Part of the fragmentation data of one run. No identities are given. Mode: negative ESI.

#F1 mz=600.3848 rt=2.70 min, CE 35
85.052 6
98.913 6
105.938 7
301.317 6
301.719 7
346.315 7
431.452 8
540.365 100
554.369 15

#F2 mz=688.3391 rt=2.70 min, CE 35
96.959 23
112.985 100
164.947 38
433.419 19
552.335 68
641.738 19
642.385 45

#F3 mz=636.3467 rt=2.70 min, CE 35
112.985 100
141.981 10
158.884 11
244.184 10
273.327 11
283.264 10

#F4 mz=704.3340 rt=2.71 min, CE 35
105.854 24
112.986 100
122.842 23
145.916 25
352.422 27
458.824 25
473.006 26
546.195 23

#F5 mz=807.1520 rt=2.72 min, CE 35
127.096 45
127.954 49
132.935 57
144.991 64
150.161 62
152.015 56
175.128 62
182.878 62
223.027 100
307.748 76
343.418 64
702.281 79

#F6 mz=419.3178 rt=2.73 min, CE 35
65.031 18
89.024 100
147.836 16
148.956 29
208.894 16
253.729 17
284.930 16
338.926 17
357.282 35
375.273 38

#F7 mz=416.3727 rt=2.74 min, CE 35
84.008 100
189.867 15
230.825 16
391.107 17

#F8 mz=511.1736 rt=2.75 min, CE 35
96.996 10
102.956 20
137.122 9
142.838 9
225.999 11
228.014 20
315.061 35
333.072 100
395.079 10
465.168 51

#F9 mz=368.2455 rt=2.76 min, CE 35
101.043 7
103.953 7
181.034 10
183.050 25
199.044 29
224.076 60
232.031 7
238.091 9
243.133 8
251.998 13
264.035 9
266.013 12
268.066 22
296.097 53
298.017 7
301.077 9
324.092 100

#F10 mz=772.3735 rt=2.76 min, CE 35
91.096 8
100.933 18
105.092 8
106.972 9
112.985 100
151.116 12
156.976 12
158.975 24
180.972 20
227.779 12
241.124 14
248.958 29
462.284 39
536.673 15
550.115 15
594.383 43
726.478 24
770.331 15

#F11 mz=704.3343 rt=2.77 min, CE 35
105.925 6
110.143 4
112.986 100
125.088 4
130.145 5
180.973 17
188.082 5
266.096 4
508.341 7

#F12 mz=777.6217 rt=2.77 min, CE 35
86.993 17
87.926 16
105.881 19
166.936 28
201.024 23
215.946 27
293.032 31
331.263 100
351.698 26
367.918 27
602.773 38

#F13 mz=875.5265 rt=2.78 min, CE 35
97.937 8
125.017 12
169.060 16
194.782 14
198.124 18
207.054 16
220.066 17
413.826 17
875.527 100

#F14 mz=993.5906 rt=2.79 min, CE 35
105.932 7
195.143 10
221.153 10
337.870 9
395.242 100
446.052 9
466.479 9
480.556 10
630.277 11
648.019 11
815.886 11

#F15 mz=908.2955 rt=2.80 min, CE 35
107.892 20
112.985 100
170.123 21
248.899 50
248.959 56
250.717 27
349.989 27
620.808 30
839.344 28

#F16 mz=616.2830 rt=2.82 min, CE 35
108.918 1
213.191 1
245.199 1
283.263 13
375.238 15
462.285 12
480.296 100
548.294 5
552.335 4
554.313 7
570.345 48

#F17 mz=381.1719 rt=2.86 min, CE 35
69.970 2
81.944 2
84.938 6
99.925 18
100.933 11
115.920 5
116.928 56
205.031 2
224.082 2
318.718 2
337.182 6
369.171 3
381.172 100

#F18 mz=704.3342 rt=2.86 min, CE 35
105.863 7
112.986 100
152.917 5
180.973 15
395.130 6

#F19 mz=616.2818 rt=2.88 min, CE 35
96.127 2
112.985 2
165.951 1
196.037 2
251.155 2
281.248 5
282.251 6
283.263 22
319.725 2
375.238 14
391.233 2
412.210 3
462.284 9
480.297 100
548.294 9
552.333 4
554.313 7
570.345 62

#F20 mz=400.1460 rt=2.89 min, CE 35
71.581 8
73.675 10
74.320 9
76.281 10
80.414 9
88.230 7
88.413 8
94.448 8
94.679 8
109.796 10
148.904 8
173.407 100
184.880 9
202.748 9
400.146 39

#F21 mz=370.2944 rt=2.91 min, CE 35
77.997 54
156.999 72
204.085 56
257.945 58
279.830 57
326.092 100

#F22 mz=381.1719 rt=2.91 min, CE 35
73.070 1
84.938 3
94.936 1
99.925 13
100.905 1
100.933 8
111.105 1
115.920 5
116.928 40
138.865 1
202.254 1
244.887 2
260.873 2
319.171 1
337.182 3
351.162 2
369.172 2
381.172 100

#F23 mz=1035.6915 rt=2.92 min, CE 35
100.090 50
101.945 51
112.975 53
113.897 54
141.819 80
173.999 79
179.820 81
280.715 85
311.053 86
338.053 96
706.537 93
945.786 100

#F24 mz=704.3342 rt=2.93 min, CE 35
89.925 32
112.986 100
224.762 36
243.729 38
266.076 36
293.088 38
318.832 41

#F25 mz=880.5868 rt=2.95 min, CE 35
105.942 29
121.906 26
147.876 32
179.892 35
299.084 48
320.010 40
329.231 48
352.702 41
470.524 44
534.280 51
820.565 100
869.245 49

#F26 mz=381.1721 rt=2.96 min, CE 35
80.879 4
84.938 7
99.925 10
100.933 7
115.920 10
116.928 41
128.942 4
176.900 6
244.886 6
297.143 4
337.184 4
348.788 4
381.172 100

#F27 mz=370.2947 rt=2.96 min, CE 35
74.099 69
81.928 66
105.881 62
112.985 100
137.976 84
161.150 67
167.869 81
177.101 66
250.125 80
284.103 73

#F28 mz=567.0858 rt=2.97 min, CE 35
88.878 77
90.972 78
299.026 100
332.173 83

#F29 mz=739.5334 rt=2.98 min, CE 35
127.972 56
144.122 57
160.177 55
281.247 71
532.412 79
627.913 90
679.473 100

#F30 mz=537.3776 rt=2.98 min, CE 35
72.993 26
78.201 10
79.879 9
87.745 9
94.446 8
112.985 12
170.655 10
173.408 100

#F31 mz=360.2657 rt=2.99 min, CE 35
61.969 73
95.913 82
147.145 100
211.071 81
260.055 81
262.208 76
320.006 90
332.269 85

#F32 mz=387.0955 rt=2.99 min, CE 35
67.933 100
71.930 74
85.060 73
105.973 80
165.040 81
166.081 92
167.009 84
179.225 76
232.018 76
371.695 79
385.123 80

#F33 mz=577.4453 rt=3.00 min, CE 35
95.055 5
116.860 5
120.927 5
160.108 5
174.955 12
183.138 29
219.174 6
263.165 13
271.818 6
304.913 8
393.301 11
465.291 5
577.445 100

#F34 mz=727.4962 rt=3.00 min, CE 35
112.986 41
136.900 25
140.097 29
140.103 23
169.055 29
230.225 27
234.126 31
259.296 25
279.233 42
281.249 100
415.169 32
452.536 28
493.741 30
612.473 27

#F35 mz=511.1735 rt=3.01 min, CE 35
75.963 12
99.058 10
102.956 15
105.862 12
133.004 12
238.930 12
315.062 33
333.072 100
379.057 12
392.483 11
465.169 52

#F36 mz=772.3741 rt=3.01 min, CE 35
100.933 78
115.024 18
133.905 19
145.035 22
158.975 69
169.958 22
201.166 25
327.043 31
356.318 28
372.278 34
462.284 48
494.200 29
594.381 100
709.534 35
722.478 33
726.477 58

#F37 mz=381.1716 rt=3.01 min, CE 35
63.934 13
68.087 14
69.962 15
99.972 14
103.000 14
116.928 28
125.068 17
171.212 13
176.900 19
209.903 14
330.707 15
350.925 16
381.172 100

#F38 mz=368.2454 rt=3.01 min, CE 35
64.956 9
73.888 8
105.902 8
126.897 8
146.062 8
155.043 9
156.998 14
181.034 12
183.050 14
199.045 23
224.076 59
225.061 11
251.999 13
264.034 14
268.066 30
296.097 65
324.092 100

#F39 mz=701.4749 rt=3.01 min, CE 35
105.913 95
111.081 87
243.956 89
286.954 100
492.020 90

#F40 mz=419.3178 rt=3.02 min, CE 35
89.024 100
120.072 23
148.956 40
216.943 40
357.281 47

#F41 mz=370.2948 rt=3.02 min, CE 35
68.995 67
112.985 100
239.207 50
274.801 50
298.093 51
300.295 48
333.301 48

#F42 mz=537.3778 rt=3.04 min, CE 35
72.993 100
112.985 29
134.031 14
225.999 20
251.979 17
252.286 16
268.785 15
445.940 15
492.746 17
537.379 62

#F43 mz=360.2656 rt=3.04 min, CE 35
100.968 89
114.915 92
154.853 100
168.821 97
264.009 99
291.305 87

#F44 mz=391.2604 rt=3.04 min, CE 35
70.904 11
107.024 12
109.901 12
112.045 14
186.928 100
186.938 26
221.822 12
254.854 16
254.916 61
254.928 17
320.652 14

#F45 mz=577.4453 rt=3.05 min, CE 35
73.080 29
87.938 30
174.955 32
256.909 30
257.929 26
300.258 32
304.913 76
368.948 27
382.026 35
417.487 30
497.131 37
577.445 100

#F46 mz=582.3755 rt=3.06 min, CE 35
105.908 14
145.812 13
174.955 14
210.204 12
250.769 13
297.278 100
311.711 13
392.174 13
462.188 13
522.355 97

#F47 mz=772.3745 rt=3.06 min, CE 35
95.000 21
99.080 22
100.933 66
115.013 19
115.920 36
134.060 24
136.070 26
158.908 32
158.975 100
163.145 29
199.970 30
255.779 35
462.285 65
485.429 35
534.083 36
594.381 74
726.482 54

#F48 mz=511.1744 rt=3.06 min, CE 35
94.947 15
102.957 32
112.985 19
115.920 14
150.970 14
164.996 17
173.923 14
188.813 13
212.884 13
228.015 16
251.208 14
315.062 30
333.072 100
343.097 15
353.668 13
376.873 13
391.441 14
465.169 64

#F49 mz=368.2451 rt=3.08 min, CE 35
126.141 9
156.998 8
184.107 9
199.045 22
224.076 55
266.014 11
268.066 10
281.260 8
296.097 50
324.092 100

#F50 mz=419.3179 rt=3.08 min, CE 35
89.024 100
113.939 27
121.031 30
148.956 45
177.960 27
185.868 31
284.732 42
357.282 59

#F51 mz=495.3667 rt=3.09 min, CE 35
72.905 22
128.870 24
359.188 29
386.131 27
495.366 100

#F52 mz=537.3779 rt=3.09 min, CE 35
72.993 100
103.910 27
105.041 31
130.051 27
342.869 33
350.301 34
537.378 46

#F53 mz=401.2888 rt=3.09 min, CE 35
72.949 61
112.985 100
144.945 65
173.946 58

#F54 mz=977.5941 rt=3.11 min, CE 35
98.868 8
99.919 9
163.134 14
164.188 12
243.237 15
259.312 14
277.181 16
655.419 100
708.165 16
732.653 17

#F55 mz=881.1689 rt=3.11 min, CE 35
107.994 24
125.829 32
171.126 42
208.215 36
223.027 100
225.007 68
373.044 54
500.494 51
800.694 52
876.192 50

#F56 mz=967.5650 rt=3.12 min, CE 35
123.060 39
134.935 39
137.947 33
137.984 36
143.849 47
161.168 37
222.762 47
255.207 50
423.394 54
655.419 100

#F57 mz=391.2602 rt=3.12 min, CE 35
80.023 15
105.863 15
186.929 100
186.938 32
197.908 14
254.916 89
278.326 16
294.970 15
310.835 15
320.199 16

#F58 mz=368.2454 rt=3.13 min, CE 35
95.017 10
105.889 11
110.064 10
137.104 9
141.020 10
156.998 14
181.034 15
183.050 13
199.045 25
224.076 55
226.019 12
254.050 10
264.034 11
268.066 19
289.978 10
296.097 65
305.125 12
324.092 100

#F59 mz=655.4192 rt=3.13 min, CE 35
105.850 28
128.856 20
204.781 20
214.178 20
223.028 20
336.810 20
490.838 18
497.778 21
546.822 19
655.419 100

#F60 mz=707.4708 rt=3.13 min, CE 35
265.903 60
281.248 100
298.008 59
423.080 53
517.730 55

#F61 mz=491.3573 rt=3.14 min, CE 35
98.132 77
108.870 70
152.090 88
159.136 75
309.986 91
362.401 89
375.398 100
472.323 85

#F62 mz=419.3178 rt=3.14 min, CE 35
83.897 20
89.024 100
105.875 19
148.956 65
169.092 22
314.961 22
357.282 30
394.834 19

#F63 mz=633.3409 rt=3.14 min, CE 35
105.899 85
184.931 96
223.750 77
249.919 83
315.154 100
369.195 78

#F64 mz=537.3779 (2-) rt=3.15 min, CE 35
111.681 6
112.985 11
119.924 6
123.430 8
125.647 7
164.097 9
173.400 15
173.409 100
225.999 9
226.686 9
362.777 10
452.142 9
459.325 67
491.195 10
491.313 18
497.406 10
537.378 17
691.617 11

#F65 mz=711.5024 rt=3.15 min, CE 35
112.986 75
139.985 68
154.821 84
179.971 66
203.243 70
269.052 74
347.334 85
399.058 87
457.215 100
600.062 82
608.693 80
647.336 85

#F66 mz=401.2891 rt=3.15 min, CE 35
77.749 8
79.402 9
82.329 9
82.614 9
112.985 14
126.592 8
135.527 9
148.139 7
173.408 100
228.885 7
238.721 7

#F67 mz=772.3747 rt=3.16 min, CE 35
100.933 86
115.920 43
158.974 72
305.758 30
315.808 27
331.687 28
377.898 33
462.284 77
594.380 100

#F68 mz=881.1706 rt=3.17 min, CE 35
100.116 44
119.129 57
120.029 49
161.207 63
165.040 89
223.027 86
225.008 100
345.974 78
415.116 83
503.046 76
596.931 69
815.774 75

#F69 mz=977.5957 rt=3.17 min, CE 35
105.026 11
174.833 20
277.180 21
437.254 36
655.419 100
712.717 22
832.880 23
869.911 21

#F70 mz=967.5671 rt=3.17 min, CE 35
122.860 52
132.909 58
146.999 62
165.078 69
174.037 65
207.853 65
221.153 76
316.756 80
637.010 76
655.418 98
664.921 75
837.668 90
865.474 72
924.330 100

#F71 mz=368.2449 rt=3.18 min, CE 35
62.963 12
111.901 11
156.998 18
183.050 18
199.045 45
204.878 11
224.076 69
249.049 11
268.066 25
296.097 50
297.732 12
319.654 14
324.092 100

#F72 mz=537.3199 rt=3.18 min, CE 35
77.113 7
106.074 8
112.985 12
190.851 8
253.153 7
388.118 7
406.168 7
421.139 7
459.325 100
491.193 11
491.316 9
491.416 8
505.424 7

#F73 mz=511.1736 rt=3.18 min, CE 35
102.956 27
112.985 16
161.979 11
225.998 15
238.930 16
260.882 16
279.902 11
315.061 27
333.072 100
465.169 66

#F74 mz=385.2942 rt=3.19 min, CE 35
67.096 4
95.125 5
112.985 100
178.143 5
180.911 21
180.920 5
180.972 8
237.808 5
248.899 24
248.959 8
279.958 5
306.106 5
308.092 5
311.278 4

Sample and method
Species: Homo sapiens
MS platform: Obitrap ID-X Tribrid
Study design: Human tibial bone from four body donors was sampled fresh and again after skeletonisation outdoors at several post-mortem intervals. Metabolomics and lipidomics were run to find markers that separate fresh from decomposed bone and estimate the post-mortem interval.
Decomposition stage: Fresh
Material: tibial bone
Clinical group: deceased body donor
Time: 2-10 days (fresh, pre-placement)
Method: HILIC, negative ESI, metabolomics
Dataset: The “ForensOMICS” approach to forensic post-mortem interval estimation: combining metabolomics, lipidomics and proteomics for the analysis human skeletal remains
